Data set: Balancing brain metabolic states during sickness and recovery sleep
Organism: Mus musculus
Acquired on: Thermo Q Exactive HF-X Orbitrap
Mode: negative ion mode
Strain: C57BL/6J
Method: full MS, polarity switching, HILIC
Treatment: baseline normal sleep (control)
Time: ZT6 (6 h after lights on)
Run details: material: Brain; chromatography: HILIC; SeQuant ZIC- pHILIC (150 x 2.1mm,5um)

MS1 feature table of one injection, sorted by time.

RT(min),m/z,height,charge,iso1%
17.39,96.969,1.2e6,-,-
17.39,890.787,1.6e5,-,-
17.41,121.029,4.0e6,-,-
17.41,157.123,3.9e6,-,-
17.41,93.034,3.7e6,-,-
17.41,87.045,3.3e6,-,-
17.41,94.990,2.4e6,-,-
17.41,216.925,6.7e5,-,-
17.43,78.959,3.3e6,-,-
17.43,143.108,3.0e6,-,-
17.43,157.949,4.5e5,-,-
17.43,80.965,1.7e5,-,-
17.45,166.994,1.1e6,-,-
17.45,174.952,1.1e6,-,-
17.45,174.936,3.3e5,-,-
17.45,350.909,3.2e5,-,-
17.45,174.999,1.5e5,-,-
17.47,94.990,2.3e6,-,-
17.47,156.942,3.0e5,-,-
17.49,129.092,2.5e6,-,-
17.49,219.175,2.5e6,-,-
17.49,151.040,7.3e5,-,-
17.49,637.831,2.4e5,-,-
17.51,374.866,6.7e5,-,-
17.53,87.045,3.1e6,-,-
17.53,174.976,8.0e5,-,-
17.53,214.937,6.1e5,-,-
17.54,157.123,3.9e6,-,-
17.54,138.019,3.8e6,-,-
17.54,73.029,2.0e6,-,-
17.54,89.024,1.0e6,1,5
17.56,93.034,3.7e6,-,-
17.56,143.108,3.0e6,-,-
17.56,94.990,2.4e6,-,-
17.56,726.794,1.5e6,-,-
17.56,351.924,1.0e6,-,-
17.58,238.892,1.3e6,-,-
17.62,94.991,2.4e6,-,-
17.62,176.961,1.7e6,-,-
17.62,174.961,8.3e5,-,-
17.64,174.952,1.1e6,-,-
17.66,78.959,3.1e6,-,-
17.66,94.991,2.2e6,-,-
17.66,84.009,1.4e6,-,-
17.68,121.029,3.7e6,-,-
17.68,80.965,1.5e5,-,-
17.69,93.034,3.8e6,-,-
17.69,350.908,3.3e5,-,-
17.69,156.962,3.0e5,-,-
17.69,534.870,2.6e5,-,-
17.69,802.806,1.7e5,-,-
17.71,87.045,3.1e6,-,-
17.71,196.938,2.3e6,-,-
17.73,157.123,3.9e6,-,-
17.73,73.029,1.9e6,-,-
17.73,528.889,3.8e5,-,-
17.75,143.108,2.9e6,-,-
17.75,94.993,4.0e5,-,-
17.75,174.943,2.3e5,-,-
17.79,93.034,3.6e6,-,-
17.79,80.965,1.5e5,-,-
17.81,124.040,2.4e5,-,-
17.81,174.945,1.7e5,-,-
17.83,166.994,1.0e6,-,-
17.83,350.909,3.0e5,-,-
17.85,87.045,3.2e6,-,-
17.85,143.108,3.1e6,-,-
17.85,626.840,2.0e5,-,-
17.85,174.284,1.5e5,-,-
17.86,93.034,3.7e6,-,-
17.86,84.009,1.5e6,1,5
17.86,175.632,1.5e5,-,-
17.88,196.938,2.4e6,-,-
17.90,94.990,2.2e6,-,-
17.92,548.854,3.2e5,1,28
17.92,98.025,2.8e5,-,-
17.94,96.969,1.1e6,-,-
17.94,106.041,4.5e5,-,-
17.96,73.029,1.9e6,-,-
17.96,174.975,8.5e5,-,-
17.96,350.908,3.0e5,-,-
17.98,78.959,3.0e6,-,-
17.98,358.906,5.7e5,-,-
18.00,219.175,2.7e6,-,-
18.00,129.092,2.3e6,-,-
18.00,216.925,7.6e5,-,-
18.01,157.123,3.8e6,-,-
18.01,94.991,2.2e6,-,-
18.01,171.139,1.4e6,-,-
18.01,702.849,9.4e5,-,-
18.01,115.040,8.7e5,-,-
18.01,550.830,6.4e5,-,-
18.05,174.938,9.3e5,-,-
18.05,80.965,1.7e5,-,-
18.07,129.092,2.3e6,-,-
18.07,350.910,2.6e5,-,-
18.09,138.019,3.8e6,-,-
18.09,87.045,3.1e6,-,-
18.09,216.925,7.9e5,-,-
18.09,357.910,1.8e5,-,-
